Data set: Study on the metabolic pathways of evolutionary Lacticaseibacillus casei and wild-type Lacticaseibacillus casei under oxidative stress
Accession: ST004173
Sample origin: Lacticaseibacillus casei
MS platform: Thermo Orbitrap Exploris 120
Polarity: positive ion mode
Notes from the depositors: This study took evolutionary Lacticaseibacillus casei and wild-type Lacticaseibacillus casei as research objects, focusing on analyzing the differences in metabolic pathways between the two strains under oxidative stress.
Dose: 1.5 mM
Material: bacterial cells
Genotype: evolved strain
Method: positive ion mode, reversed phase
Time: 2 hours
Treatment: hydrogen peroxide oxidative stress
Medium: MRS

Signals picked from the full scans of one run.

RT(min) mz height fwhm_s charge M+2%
0.95 255.126 2.0e6 1 - -
0.95 493.178 2.0e6 1 - -
0.95 308.021 2.0e6 2 - -
0.95 300.119 1.9e6 2 - -
0.95 377.167 1.9e6 2 - -
0.95 437.973 1.3e7 2 - -
0.95 217.118 1.1e7 4 1 -
0.95 259.129 7.0e6 1 - -
0.95 227.103 4.6e6 4 - -
0.95 320.145 4.6e6 3 1 -
0.95 372.188 3.9e6 3 - -
0.95 337.160 2.8e6 3 - -
0.95 263.653 2.4e6 2 - -
0.95 198.076 2.3e6 2 - -
0.95 187.623 2.3e6 2 - -
0.95 309.658 2.0e6 2 - -
0.95 442.976 1.9e6 2 - -
0.95 418.193 1.9e6 2 - -
0.96 472.215 2.2e6 2 - -
0.96 90.055 1.1e7 3 - -
0.96 285.653 1.1e7 3 - -
0.96 287.980 1.1e7 3 1 16
0.96 476.199 7.6e6 2 1 -
0.96 351.176 2.2e6 5 - -
0.96 188.121 2.0e6 3 - -
0.97 158.092 1.2e7 2 1 9
0.97 153.041 1.1e7 2 - -
0.97 230.113 4.6e6 2 - -
0.97 269.161 3.9e6 3 - -
0.97 538.181 2.7e6 2 - -
0.97 335.977 2.1e6 3 - -
0.97 74.024 2.0e6 3 - -
0.97 361.172 1.1e7 2 1 -
0.97 136.076 7.8e6 3 - -
0.97 233.149 4.0e6 3 - -
0.97 242.982 3.8e6 6 - -
0.97 338.182 3.5e6 2 - -
0.97 256.645 3.2e6 2 - -
0.97 427.709 2.9e6 2 - -
0.97 322.077 2.7e6 2 - -
0.97 303.145 2.6e6 2 - -
0.97 568.023 2.4e6 1 - -
0.97 236.116 2.2e6 2 - -
0.98 375.996 7.7e6 2 1 19
0.98 505.039 5.4e6 2 1 19
0.98 282.118 4.4e6 3 - -
0.98 331.662 3.4e6 2 2 -
0.98 330.998 2.8e6 2 - -
0.98 180.136 2.2e6 2 - -
0.98 329.182 2.0e6 2 - -
0.98 294.181 5.5e6 2 1 -
0.98 147.594 4.8e6 2 - -
0.98 289.139 3.5e6 2 - -
0.98 558.252 3.2e6 3 1 -
0.98 633.073 2.6e6 1 1 -
0.99 313.012 4.7e6 2 1 30
0.99 442.054 4.4e6 1 1 19
0.99 177.523 1.9e6 2 - -
0.99 275.171 9.1e6 2 1 -
0.99 229.974 6.7e6 3 - -
0.99 271.001 5.4e6 3 - -
0.99 359.017 3.0e6 2 - -
0.99 258.145 2.4e6 2 - -
0.99 361.244 2.2e6 2 - -
1.00 90.055 1.2e7 7 1 -
1.00 245.077 1.0e7 2 1 -
1.00 116.071 7.5e6 4 1 -
1.00 486.231 7.1e6 3 1 -
1.00 133.515 5.1e6 3 - -
1.00 74.096 4.0e6 2 - -
1.00 314.092 3.2e6 2 - -
1.00 200.103 2.8e6 3 - -
1.00 216.123 2.4e6 5 - -
1.00 216.098 2.3e6 2 - -
1.00 224.995 2.0e6 3 - -
1.00 359.156 2.0e6 7 - -
1.00 113.035 1.3e7 2 - -
1.00 104.071 5.8e6 6 - -
1.00 447.220 1.9e6 2 - -
1.01 322.143 5.7e6 3 1 -
1.01 283.129 4.8e6 2 1 -
1.01 331.198 4.6e6 2 1 -
1.01 297.108 7.9e6 2 1 -
1.01 414.198 5.0e6 3 - -
1.01 389.239 3.0e6 2 - -
1.01 375.223 2.8e6 2 - -
1.01 408.198 2.1e6 6 - -
1.02 237.134 1.0e7 2 1 -
1.02 173.116 6.4e6 2 2 -
1.02 326.123 5.3e6 3 1 -
1.02 188.115 3.9e6 2 2 -
1.02 345.224 3.2e6 2 1 -
1.02 485.308 2.6e6 2 1 -
1.02 118.050 2.3e6 3 - -
1.02 284.160 2.0e6 5 - -
1.02 306.166 6.1e6 3 2 -
1.02 501.230 4.4e6 3 1 -
1.02 491.210 4.3e6 2 1 -
1.02 231.631 2.4e6 2 - -
1.03 348.070 1.3e7 3 1 -
1.03 472.204 8.9e6 2 1 6
1.03 345.177 8.5e6 2 1 -
1.03 262.140 7.9e6 2 1 -
1.03 212.103 5.3e6 2 1 -
1.03 526.262 4.9e6 2 1 -
1.03 491.757 3.3e6 3 2 -
1.03 328.174 6.6e6 3 3 -
1.03 289.151 5.6e6 2 1 -
1.03 405.198 4.9e6 2 - -
1.03 107.599 3.4e6 2 - -
1.03 111.020 3.4e6 6 - -
1.03 90.507 3.4e6 6 - -
1.03 188.121 3.3e6 2 - -
1.03 180.136 3.1e6 2 2 -
1.03 462.220 2.0e6 3 - -
1.04 98.512 9.0e6 7 - -
1.04 110.020 6.0e6 6 - -
1.04 269.161 5.3e6 2 1 -
1.04 141.959 4.5e6 7 - -
1.04 190.071 2.5e6 2 - -
1.04 99.512 2.2e6 6 - -
1.04 362.156 2.1e6 2 - -
1.04 171.113 3.6e6 2 - -
1.04 252.132 3.1e6 2 2 -
1.04 362.086 2.8e6 2 - -
1.05 236.150 1.4e7 3 2 -
1.05 303.166 7.1e6 3 - -
1.05 451.711 6.4e6 2 2 -
1.05 261.090 2.9e6 2 - -
1.05 519.205 2.3e6 2 - -
1.05 184.618 2.2e6 3 - -
1.05 554.304 5.0e6 2 1 -
1.05 471.292 5.0e6 2 1 -
1.05 558.749 5.0e6 2 2 -
1.05 542.186 3.9e6 2 1 -
1.05 517.225 3.3e6 4 1 -
1.05 442.164 2.3e6 2 - -
1.05 180.124 2.2e6 2 - -
1.06 574.247 1.3e7 3 1 9
1.06 424.171 3.3e6 2 - -
1.06 375.187 3.2e6 3 - -
1.06 447.220 2.3e6 2 - -
1.06 439.182 2.2e6 2 - -
1.06 317.494 2.1e6 2 3 -
1.06 319.161 2.0e6 2 - -
1.06 242.113 2.0e6 2 - -
1.06 254.161 1.3e7 4 1 -
1.06 123.044 1.1e7 2 - -
1.06 147.044 6.8e6 2 1 -
1.06 412.171 6.1e6 2 1 -
1.06 315.655 6.1e6 2 2 -
1.06 119.049 5.7e6 2 - -
1.06 231.098 4.4e6 3 - -
1.06 183.079 4.4e6 1 - -
1.06 333.177 3.2e6 3 - -
1.06 314.171 2.5e6 3 - -
1.06 391.527 2.0e6 3 3 -
1.06 357.188 2.0e6 2 - -
1.06 363.155 2.0e6 1 - -
1.06 367.171 1.9e6 2 - -
1.07 100.076 1.2e7 1 - -
1.07 268.104 1.0e7 2 1 -
1.07 334.161 6.2e6 2 1 -
1.07 194.139 4.5e6 2 - -
1.07 361.172 4.0e6 2 - -
1.07 429.209 2.7e6 3 - -
1.07 417.246 2.6e6 2 - -
1.07 258.145 1.9e6 4 - -
1.07 689.273 6.0e6 4 1 -
1.07 322.187 3.4e6 2 - -
1.07 252.073 3.1e6 2 - -
1.07 102.103 2.5e6 2 - -
1.07 331.234 1.9e6 2 - -
1.08 372.188 1.3e7 4 - -
1.08 440.166 9.2e6 2 1 -
1.08 306.166 8.7e6 2 1 -
1.08 201.627 5.2e6 2 - -
1.08 345.225 5.2e6 2 - -
1.08 161.597 4.5e6 1 - -
1.08 286.151 4.4e6 2 - -
1.08 489.231 3.2e6 2 - -
1.08 422.213 2.7e6 4 - -
1.08 230.102 2.3e6 2 - -
1.08 378.081 2.1e6 2 - -
1.08 389.239 2.0e6 2 - -
1.08 259.092 1.2e7 2 1 -
1.08 318.166 1.0e7 2 1 -
1.08 232.129 8.8e6 3 1 -
1.08 300.144 5.2e6 2 - -
1.08 176.092 4.6e6 2 - -
1.08 173.116 4.5e6 2 2 -
1.08 279.137 3.8e6 2 - -
1.08 542.257 3.7e6 3 1 -
1.08 288.203 3.7e6 3 - -
1.08 180.136 2.6e6 2 - -
1.08 131.118 2.5e6 1 - -
1.08 187.623 2.2e6 2 - -
1.08 270.192 2.0e6 3 - -
1.08 242.186 1.9e6 2 - -
1.09 299.171 7.2e6 2 2 -
